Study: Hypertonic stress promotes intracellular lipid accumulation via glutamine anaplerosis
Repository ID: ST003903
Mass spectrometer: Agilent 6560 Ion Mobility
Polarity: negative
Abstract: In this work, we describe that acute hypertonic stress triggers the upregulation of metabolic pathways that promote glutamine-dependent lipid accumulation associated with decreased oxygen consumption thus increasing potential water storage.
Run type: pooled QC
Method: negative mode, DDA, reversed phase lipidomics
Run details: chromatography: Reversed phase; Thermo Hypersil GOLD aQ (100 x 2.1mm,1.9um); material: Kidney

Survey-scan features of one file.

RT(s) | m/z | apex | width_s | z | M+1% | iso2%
800 | 194.8361 | 7.7e3 | 6 | 2 | 42 | -
800 | 194.5842 | 7.4e3 | 6 | 1 | 19 | -
800 | 746.5530 | 5.9e3 | 5 | - | - | -
800 | 195.0879 | 5.7e3 | 6 | 2 | 25 | -
800 | 185.1193 | 4.6e3 | 7 | - | - | -
800 | 690.5076 | 4.0e3 | 9 | - | - | -
801 | 194.8352 | 7.4e3 | 6 | - | - | -
801 | 201.1588 | 6.0e3 | 7 | - | - | -
801 | 886.6063 | 5.9e3 | 8 | - | - | -
801 | 860.5899 | 4.3e3 | 13 | - | - | -
801 | 194.3315 | 4.2e3 | 7 | - | - | -
801 | 201.4141 | 6.1e3 | 7 | - | - | -
802 | 201.6691 | 4.3e3 | 7 | - | - | -
803 | 1450.0843 | 4.5e3 | 6 | - | - | -
803 | 185.6142 | 4.3e3 | 11 | - | - | -
803 | 179.4822 | 3.9e3 | 7 | - | - | -
804 | 654.5317 | 7.6e3 | 8 | 1 | 50 | -
804 | 179.2383 | 5.2e3 | 6 | - | - | -
804 | 1581.1082 | 4.0e3 | 7 | - | - | -
805 | 239.0595 | 9.9e3 | 5 | 1 | 20 | 13
805 | 185.8629 | 4.6e3 | 7 | - | - | -
805 | 1434.0612 | 8.7e3 | 6 | 1 | 84 | 45
805 | 1560.1367 | 7.4e3 | 7 | - | - | -
805 | 800.5593 | 4.6e3 | 5 | - | - | -
806 | 1493.0831 | 4.4e3 | 6 | - | - | -
806 | 1447.1117 | 3.4e3 | 6 | 1 | 68 | 39
806 | 165.0396 | 5.7e3 | 6 | - | - | -
806 | 1608.1209 | 4.5e3 | 6 | 1 | 57 | 32
806 | 1473.1259 | 4.0e3 | 6 | 1 | 68 | 39
806 | 313.0784 | 3.6e3 | 6 | - | - | -
807 | 664.5129 | 9.9e3 | 4 | 1 | 55 | -
807 | 760.5585 | 9.5e3 | 7 | - | - | -
807 | 1675.1710 | 6.7e3 | 6 | 1 | 108 | 62
807 | 784.5114 | 3.7e3 | 8 | - | - | -
807 | 1487.0984 | 7.5e3 | 6 | 1 | 59 | 23
807 | 712.5284 | 5.7e3 | 6 | - | - | -
807 | 772.5850 | 4.7e3 | 7 | 1 | 38 | -
807 | 1519.0994 | 4.2e3 | 5 | - | - | -
807 | 800.5693 | 4.0e3 | 6 | - | - | -
808 | 827.6212 | 4.7e3 | 8 | 1 | 45 | -
808 | 1601.1895 | 4.0e3 | 7 | - | - | -
808 | 1494.0912 | 6.5e3 | 9 | - | - | -
809 | 1238.0402 | 4.0e3 | 6 | 1 | 77 | -
811 | 1314.0886 | 7.3e3 | 10 | 1 | 82 | 43
811 | 106.4762 | 3.5e3 | 7 | - | - | -
812 | 1252.0524 | 3.5e3 | 10 | - | - | -
812 | 1367.1248 | 9.6e3 | 10 | - | - | -
812 | 1390.1251 | 6.5e3 | 10 | 1 | 79 | 104
814 | 1253.0576 | 3.3e3 | 9 | - | - | -
815 | 624.5209 | 7.3e3 | 10 | 1 | 43 | 23
815 | 589.4982 | 5.5e3 | 15 | - | - | -
815 | 1368.1259 | 5.4e3 | 10 | - | - | -
816 | 772.5523 | 7.3e3 | 10 | - | - | -
816 | 1364.1033 | 6.9e3 | 7 | 1 | 86 | -
816 | 832.7387 | 6.5e3 | 8 | 1 | 60 | -
816 | 1416.1379 | 6.2e3 | 9 | 1 | 88 | 52
816 | 1332.0973 | 5.7e3 | 12 | 1 | 39 | -
816 | 1468.0773 | 4.8e3 | 14 | 1 | 93 | -
816 | 755.5489 | 4.5e3 | 4 | - | - | -
816 | 1344.0844 | 8.0e3 | 7 | 1 | 93 | 50
816 | 1484.1074 | 6.4e3 | 8 | 1 | 90 | -
816 | 1441.1054 | 4.1e3 | 12 | 1 | 111 | 62
817 | 1322.0875 | 4.4e3 | 18 | - | - | -
817 | 773.5539 | 3.7e3 | 10 | - | - | -
818 | 1514.0918 | 6.8e3 | 6 | 1 | 89 | -
819 | 800.5495 | 3.5e3 | 4 | - | - | -
819 | 1450.8777 | 3.3e3 | 8 | - | - | -
820 | 746.5344 | 9.9e3 | 20 | - | - | -
820 | 1675.1707 | 6.5e3 | 7 | 1 | 94 | 58
820 | 817.5874 | 4.5e3 | 8 | - | - | -
820 | 1679.1311 | 4.4e3 | 8 | 1 | 91 | 60
820 | 821.5635 | 3.6e3 | 11 | - | - | -
820 | 1393.1395 | 5.0e3 | 19 | - | - | -
820 | 853.6389 | 4.7e3 | 16 | 1 | 69 | -
820 | 1580.1409 | 4.4e3 | 26 | - | - | -
820 | 957.5688 | 4.0e3 | 8 | 1 | 58 | -
821 | 666.5100 | 7.0e3 | 35 | - | - | -
821 | 1578.1031 | 7.4e3 | 12 | 1 | 88 | -
821 | 1554.1419 | 6.4e3 | 13 | - | - | -
821 | 1567.1207 | 6.4e3 | 8 | 1 | 73 | 47
821 | 1556.1388 | 4.8e3 | 13 | 1 | 61 | -
822 | 844.5518 | 3.4e3 | 4 | 1 | 60 | -
823 | 1530.1264 | 8.0e3 | 12 | 1 | 61 | -
823 | 1495.1123 | 5.9e3 | 20 | - | - | -
823 | 781.5702 | 5.6e3 | 8 | 1 | 46 | -
823 | 1642.1825 | 5.4e3 | 15 | 1 | 96 | 52
824 | 712.5285 | 9.3e3 | 9 | 1 | 51 | -
824 | 1478.0943 | 6.2e3 | 19 | 1 | 93 | -
824 | 800.5616 | 3.8e3 | 3 | - | - | -
824 | 869.6268 | 3.5e3 | 10 | - | - | -
824 | 837.5492 | 3.5e3 | 12 | - | - | -
824 | 1570.1408 | 3.3e3 | 14 | - | - | -
824 | 1555.1441 | 6.3e3 | 11 | - | - | -
824 | 1572.1640 | 5.9e3 | 9 | 1 | 101 | -
824 | 1641.1328 | 4.2e3 | 10 | - | - | -
825 | 529.4625 | 8.5e3 | 6 | 1 | 35 | -
825 | 1589.1770 | 4.7e3 | 22 | - | - | -
825 | 1600.1754 | 1.0e4 | 21 | 1 | 108 | -
825 | 1626.2002 | 7.8e3 | 11 | - | - | -
826 | 924.5944 | 5.6e3 | 9 | 1 | 64 | -
